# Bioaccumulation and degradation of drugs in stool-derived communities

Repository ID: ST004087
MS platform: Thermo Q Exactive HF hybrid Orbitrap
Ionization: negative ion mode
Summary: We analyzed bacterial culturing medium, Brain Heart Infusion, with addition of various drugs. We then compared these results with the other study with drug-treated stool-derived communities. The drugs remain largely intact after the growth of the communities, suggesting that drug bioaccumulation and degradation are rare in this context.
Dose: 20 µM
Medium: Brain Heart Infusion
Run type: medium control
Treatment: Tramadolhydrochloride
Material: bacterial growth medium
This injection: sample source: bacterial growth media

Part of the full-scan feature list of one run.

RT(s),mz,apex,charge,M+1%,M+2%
124,246.848,2.6e5,-,-,-
124,225.865,2.4e5,-,-,-
124,79.956,1.5e5,-,-,-
124,143.901,1.5e5,-,-,-
124,387.061,1.4e5,-,-,-
124,324.791,1.3e5,-,-,-
125,231.932,8.6e5,-,-,-
125,306.157,3.6e5,-,-,-
125,575.204,2.9e5,1,30,-
125,523.124,2.8e5,-,-,-
125,80.964,2.7e5,-,-,-
125,352.163,2.6e5,-,-,-
125,268.032,2.2e5,-,-,-
125,333.131,2.0e5,-,-,-
125,187.941,1.9e5,-,-,-
125,434.158,1.5e5,-,-,-
125,373.069,1.5e6,1,14,-
125,467.080,1.0e6,1,19,-
125,267.092,9.9e5,1,11,-
125,322.072,6.8e5,1,11,-
125,165.076,6.6e5,-,-,-
125,412.209,5.8e5,1,21,-
125,240.099,5.2e5,1,10,-
125,295.053,3.9e5,-,-,-
125,211.082,3.2e5,-,-,-
125,421.137,3.1e5,1,29,-
125,358.083,2.3e5,-,-,-
125,313.098,2.2e5,-,-,-
125,215.086,2.2e5,-,-,-
125,297.049,1.9e5,-,-,-
125,413.277,1.7e5,-,-,-
125,125.024,1.5e5,-,-,-
125,279.070,1.5e5,-,-,-
125,519.159,1.4e6,1,26,9
125,173.056,1.3e6,1,8,-
125,144.029,1.2e6,-,-,-
125,634.325,8.5e5,1,37,10
125,113.035,8.0e5,-,-,-
125,537.239,3.5e5,-,-,-
125,143.046,3.3e5,-,-,-
125,588.308,1.6e5,-,-,-
125,332.114,1.6e5,-,-,-
125,487.187,1.6e5,-,-,-
125,391.220,1.4e5,-,-,-
126,316.167,1.3e6,1,18,-
126,442.218,4.4e5,1,17,-
126,391.149,2.7e5,-,-,-
126,763.372,2.4e5,1,44,-
126,191.001,1.5e5,-,-,-
126,509.237,5.1e5,1,24,-
126,404.113,3.0e5,-,-,-
126,364.201,2.8e5,-,-,-
126,539.268,2.4e5,-,-,-
126,375.121,2.2e5,-,-,-
126,685.361,2.0e5,-,-,-
126,527.157,1.9e5,-,-,-
126,145.991,1.7e5,-,-,-
126,353.172,1.4e5,-,-,-
127,228.099,1.6e6,1,11,-
127,441.236,1.1e6,1,21,-
127,245.114,9.1e5,1,11,-
127,493.188,3.6e5,-,-,-
127,498.258,1.9e5,-,-,-
127,303.050,1.9e5,-,-,-
127,125.035,1.9e5,-,-,-
127,259.130,7.6e5,1,12,-
127,234.101,6.4e5,-,-,-
127,61.987,5.2e5,-,-,-
127,153.066,4.1e5,-,-,-
127,671.306,3.5e5,1,44,-
127,246.098,3.3e5,-,-,-
127,392.220,2.6e5,-,-,-
127,281.125,2.5e5,-,-,-
127,264.076,2.1e5,-,-,-
127,135.030,1.5e5,-,-,-
127,330.113,1.5e5,-,-,-
128,261.055,7.9e5,-,-,-
128,378.143,5.3e5,1,17,-
128,100.003,2.7e5,-,-,-
128,412.134,2.4e5,-,-,-
128,385.246,2.2e5,-,-,-
128,429.218,1.9e5,1,39,-
128,443.178,1.8e5,-,-,-
128,454.232,1.8e5,-,-,-
128,361.137,1.8e5,-,-,-
128,692.401,1.8e5,-,-,-
128,468.247,1.6e5,-,-,-
128,94.980,1.5e5,-,-,-
128,342.167,1.1e6,1,15,-
128,139.984,9.6e5,-,-,-
128,264.088,4.3e5,1,14,-
128,348.193,2.9e5,-,-,-
128,203.067,2.6e5,-,-,-
128,440.201,2.1e5,1,46,-
128,314.184,1.3e6,1,14,-
128,219.008,5.1e5,-,-,-
128,358.181,4.4e5,1,16,-
128,526.234,4.2e5,-,-,-
128,322.131,3.4e5,1,29,-
128,317.135,1.9e5,-,-,-
128,368.136,1.9e5,-,-,-
128,362.209,1.9e5,-,-,-
128,415.220,1.7e5,-,-,-
128,587.330,1.6e5,-,-,-
128,602.287,1.5e5,-,-,-
129,295.112,8.7e5,1,15,-
129,678.384,1.4e5,-,-,-
129,302.151,7.1e5,-,-,-
129,424.184,5.6e5,1,21,-
129,215.140,2.7e5,-,-,-
129,536.263,2.4e5,-,-,-
129,195.114,1.9e5,-,-,-
129,309.121,1.4e5,-,-,-
130,437.277,1.1e6,1,26,-
130,344.146,9.0e5,1,16,-
130,296.100,5.6e5,-,-,-
130,428.202,3.0e5,-,-,-
130,477.272,2.9e5,1,33,-
130,439.209,2.8e5,-,-,-
130,367.163,2.6e5,-,-,-
130,333.029,2.6e5,-,-,-
130,505.194,2.5e5,-,-,-
130,552.268,2.4e5,-,-,-
130,197.056,1.8e5,-,-,-
130,113.008,1.7e5,-,-,-
130,470.215,1.7e5,-,-,-
130,280.083,1.6e5,-,-,-
130,183.092,1.5e5,-,-,-
130,360.195,5.3e5,1,24,-
130,383.194,2.5e5,-,-,-
130,579.352,2.2e5,-,-,-
130,399.261,2.0e5,-,-,-
131,116.071,8.2e5,-,-,-
131,219.089,2.4e5,-,-,-
131,343.149,2.2e5,-,-,-
131,535.278,1.4e5,-,-,-
131,228.088,4.2e5,-,-,-
131,215.868,4.2e5,-,-,-
131,197.066,3.8e5,-,-,-
131,522.330,2.4e5,-,-,-
131,265.075,2.0e5,-,-,-
131,205.839,1.5e6,-,-,-
131,207.836,1.5e6,-,-,-
131,193.815,9.2e5,-,-,-
131,209.833,5.2e5,-,-,-
131,151.060,5.0e5,-,-,-
131,486.203,4.9e5,-,-,-
131,258.819,3.9e5,-,-,-
131,396.172,3.6e5,-,-,-
131,253.827,3.6e5,-,-,-
131,256.822,3.3e5,-,-,-
131,196.811,3.2e5,-,-,-
131,419.170,2.9e5,-,-,-
131,401.204,2.8e5,-,-,-
131,125.872,2.7e5,-,-,-
131,262.072,2.4e5,-,-,-
131,151.039,2.3e5,-,-,-
131,261.813,2.1e5,-,-,-
131,221.842,1.8e5,-,-,-
132,350.185,1.4e6,1,18,34
132,180.066,1.2e6,-,-,-
132,227.049,1.1e6,-,-,-
132,368.102,6.7e5,1,27,34
132,98.798,4.8e5,-,-,-
132,302.162,4.8e5,-,-,-
132,98.800,4.0e5,-,-,-
132,290.103,3.9e5,-,-,-
132,133.015,3.8e5,-,-,-
132,201.088,3.8e5,-,-,-
132,239.044,3.7e5,-,-,-
132,205.073,3.7e5,-,-,-
132,221.903,3.4e5,-,-,-
132,527.192,3.3e5,-,-,-
132,192.033,3.1e5,-,-,-
132,315.156,3.1e5,-,-,-
132,268.088,2.8e5,-,-,-
132,257.151,2.8e5,-,-,-
132,295.052,2.7e5,-,-,-
132,397.246,2.4e5,-,-,-
132,333.130,2.4e5,-,-,-
132,491.214,2.3e5,-,-,-
132,498.257,2.2e5,-,-,-
132,394.158,2.1e5,-,-,-
132,293.091,2.1e5,-,-,-
132,396.155,1.7e5,-,-,-
132,246.044,1.6e5,-,-,-
132,718.369,1.5e5,-,-,-
132,356.129,1.6e6,1,19,-
132,161.842,1.4e6,-,-,-
132,392.106,1.2e6,1,22,46
132,230.114,1.2e6,-,-,-
132,463.197,1.1e6,-,-,-
132,592.292,1.0e6,1,28,23
132,380.196,8.9e5,1,17,49
132,259.049,8.8e5,-,-,-
132,197.012,7.9e5,-,-,-
132,266.092,7.5e5,-,-,-
132,545.283,7.4e5,1,34,-
132,338.139,6.2e5,-,-,-
132,344.219,5.9e5,-,-,-
132,92.927,5.8e5,-,-,-
132,374.115,5.6e5,-,-,-
132,360.133,5.5e5,-,-,-
132,272.125,5.5e5,-,-,-
132,230.153,5.3e5,-,-,-
132,234.044,5.1e5,-,-,-
132,426.236,5.1e5,-,-,-
132,94.924,5.1e5,-,-,-
132,230.067,4.4e5,-,-,-
132,292.096,4.1e5,-,-,-
132,469.231,4.1e5,-,-,-
132,254.016,3.8e5,-,-,-
132,473.254,3.7e5,-,-,-
132,172.842,3.6e5,-,-,-
132,214.072,3.5e5,-,-,-
132,413.205,3.5e5,-,-,-
132,435.238,3.3e5,-,-,-
132,308.102,3.3e5,-,-,-
132,352.128,3.0e5,-,-,-
132,451.139,2.9e5,-,-,-
132,261.046,2.9e5,-,-,-
132,320.125,2.9e5,-,-,-
132,348.193,2.9e5,-,-,-
132,301.141,2.8e5,-,-,-
132,285.076,2.7e5,-,-,-
132,164.796,2.7e5,-,-,-
132,465.194,2.6e5,-,-,-
132,368.048,2.6e5,-,-,-
132,359.146,2.5e5,-,-,-
132,301.070,2.5e5,-,-,-
132,174.839,2.4e5,-,-,-
132,170.833,2.4e5,-,-,-
132,386.194,2.4e5,-,-,-
132,256.059,2.3e5,-,-,-
132,269.037,2.3e5,-,-,-
132,250.039,2.2e5,-,-,-
132,475.253,1.9e5,-,-,-
132,353.112,1.8e5,-,-,-
132,362.130,1.8e5,-,-,-
132,407.207,1.8e5,-,-,-
132,482.263,1.8e5,-,-,-
132,285.001,1.7e5,-,-,-
132,83.530,1.7e5,-,-,-
132,302.066,1.6e5,-,-,-
132,323.125,1.6e5,-,-,-
132,232.119,1.5e5,-,-,-
133,402.118,1.5e6,1,15,-
133,208.934,1.4e6,-,-,-
133,89.024,1.3e6,-,-,-
133,302.151,1.2e6,1,18,-
133,427.220,9.7e5,-,-,-
133,177.040,9.5e5,-,-,-
133,166.017,8.1e5,-,-,-
133,210.931,7.1e5,-,-,-
133,324.157,7.0e5,-,-,-
133,227.033,6.5e5,-,-,-
133,338.128,5.9e5,1,35,35
133,132.946,5.4e5,-,-,-
133,116.017,5.3e5,-,-,-
133,159.845,4.5e5,-,-,-
133,602.331,4.3e5,-,-,-
133,127.025,4.2e5,-,-,-
133,407.113,4.2e5,-,-,-
133,183.016,4.1e5,-,-,-
133,185.165,3.1e5,-,-,-
133,319.094,2.8e5,-,-,-
133,289.141,2.6e5,-,-,-
133,164.874,2.6e5,-,-,-
133,285.146,2.6e5,-,-,-
133,216.036,2.4e5,-,-,-
133,384.170,2.2e5,-,-,-
133,415.163,2.2e5,-,-,-
133,172.830,2.2e5,-,-,-
133,248.104,2.1e5,-,-,-
133,372.156,2.0e5,-,-,-
133,66.284,2.0e5,-,-,-
133,74.535,1.7e5,-,-,-
133,185.031,1.7e5,-,-,-
133,83.529,1.7e5,-,-,-
133,241.083,1.5e5,-,-,-
133,241.119,1.4e5,-,-,-
133,66.283,1.4e5,-,-,-
133,270.050,1.3e5,-,-,-
133,564.260,1.5e6,1,34,35
133,153.868,1.4e6,-,-,-
133,96.969,1.4e6,-,-,-
133,687.421,7.6e5,1,43,-
133,482.299,5.1e5,-,-,-
133,70.945,4.3e5,-,-,-
133,274.141,3.8e5,-,-,-
133,651.325,3.8e5,-,-,-
133,217.083,3.3e5,-,-,-
133,483.246,3.2e5,-,-,-
133,551.284,2.8e5,-,-,-
133,219.008,2.8e5,-,-,-
133,255.035,2.7e5,-,-,-
133,374.141,2.4e5,-,-,-
133,320.135,2.2e5,-,-,-
133,154.868,2.0e5,-,-,-
134,453.195,7.8e5,-,-,-
134,417.218,7.3e5,-,-,-
134,372.144,5.6e5,-,-,-
134,326.115,4.4e5,-,-,-
134,261.055,3.9e5,-,-,-
134,142.972,3.5e5,-,-,-
134,264.099,2.9e5,-,-,-
134,89.969,2.3e5,-,-,-
134,146.045,2.3e5,-,-,-
134,270.146,2.2e5,-,-,-
134,337.089,9.5e5,-,-,-
134,290.139,7.4e5,-,-,-
134,136.891,7.1e5,-,-,-
134,557.333,3.7e5,-,-,-
134,328.113,3.6e5,-,-,-
134,140.975,3.3e5,-,-,-
134,193.979,2.3e5,-,-,-
134,87.972,2.2e5,-,-,-
134,363.112,2.2e5,-,-,-
134,292.136,2.1e5,-,-,-
134,254.151,1.8e5,-,-,-
134,82.971,1.2e6,-,-,-
134,329.127,1.2e6,1,18,37
134,327.135,4.8e5,-,-,-
134,72.942,3.7e5,-,-,-
134,135.894,2.4e5,-,-,-
134,231.044,1.5e5,-,-,-
134,139.998,1.5e5,-,-,-
134,172.957,1.4e5,-,-,-
135,227.069,7.6e5,-,-,-
135,332.126,6.0e5,-,-,-
135,158.045,5.8e5,-,-,-
135,265.083,2.6e5,-,-,-
135,200.067,1.1e6,-,-,-
135,155.865,8.9e5,-,-,-
135,221.024,8.2e5,-,-,-
135,328.094,8.1e5,-,-,-
135,362.186,7.3e5,-,-,-
135,238.041,6.2e5,-,-,-
135,170.056,6.0e5,-,-,-
135,488.262,5.8e5,-,-,-
135,251.059,5.7e5,-,-,-
135,290.104,5.2e5,-,-,-
135,370.154,4.8e5,1,34,-
135,373.177,4.7e5,-,-,-
135,215.082,4.4e5,-,-,-
135,228.037,4.2e5,-,-,-
135,279.099,3.9e5,-,-,-
135,174.946,3.1e5,-,-,-
135,212.056,2.9e5,-,-,-
135,183.082,2.7e5,-,-,-
135,247.076,2.4e5,-,-,-
135,364.183,2.4e5,-,-,-
135,322.098,2.2e5,-,-,-
135,114.055,1.9e5,-,-,-
135,247.039,1.9e5,-,-,-
135,115.039,1.8e5,-,-,-
135,285.157,1.7e5,-,-,-
135,78.958,1.6e5,-,-,-
136,405.155,1.6e6,-,-,-
136,190.017,1.5e6,-,-,-
136,245.114,1.3e6,-,-,-
136,369.178,1.3e6,1,17,-
136,182.031,1.2e6,-,-,-
136,89.023,1.0e6,-,-,-
136,162.802,8.6e5,-,-,-
136,217.030,8.5e5,-,-,-
136,423.181,6.5e5,-,-,-
136,300.157,6.1e5,-,-,-
136,247.049,6.0e5,-,-,-
136,231.098,6.0e5,-,-,-
136,334.177,5.5e5,1,21,-
136,152.002,5.3e5,-,-,-
136,167.001,4.9e5,-,-,-
136,330.167,4.9e5,-,-,-
136,407.151,4.9e5,-,-,-
136,462.246,4.7e5,-,-,-
136,257.114,4.6e5,-,-,-
136,254.067,4.3e5,-,-,-
136,449.181,4.0e5,-,-,-
136,221.033,4.0e5,-,-,-
136,309.109,3.8e5,-,-,-
136,425.192,3.7e5,-,-,-
136,322.118,3.7e5,-,-,-
136,159.029,3.2e5,-,-,-
136,328.152,2.5e5,-,-,-
136,415.202,2.4e5,-,-,-
136,245.078,2.2e5,-,-,-
136,197.859,2.2e5,-,-,-
136,414.181,2.2e5,-,-,-
136,443.288,1.8e5,-,-,-
136,451.178,1.7e5,-,-,-
136,172.061,1.7e5,-,-,-
136,479.265,1.6e5,-,-,-
136,225.088,1.6e5,-,-,-
136,454.232,1.5e5,-,-,-
136,203.799,1.5e5,-,-,-
136,88.003,1.4e5,-,-,-
136,252.057,9.7e5,-,-,-
136,366.180,9.3e5,-,-,-
136,215.067,7.7e5,-,-,-
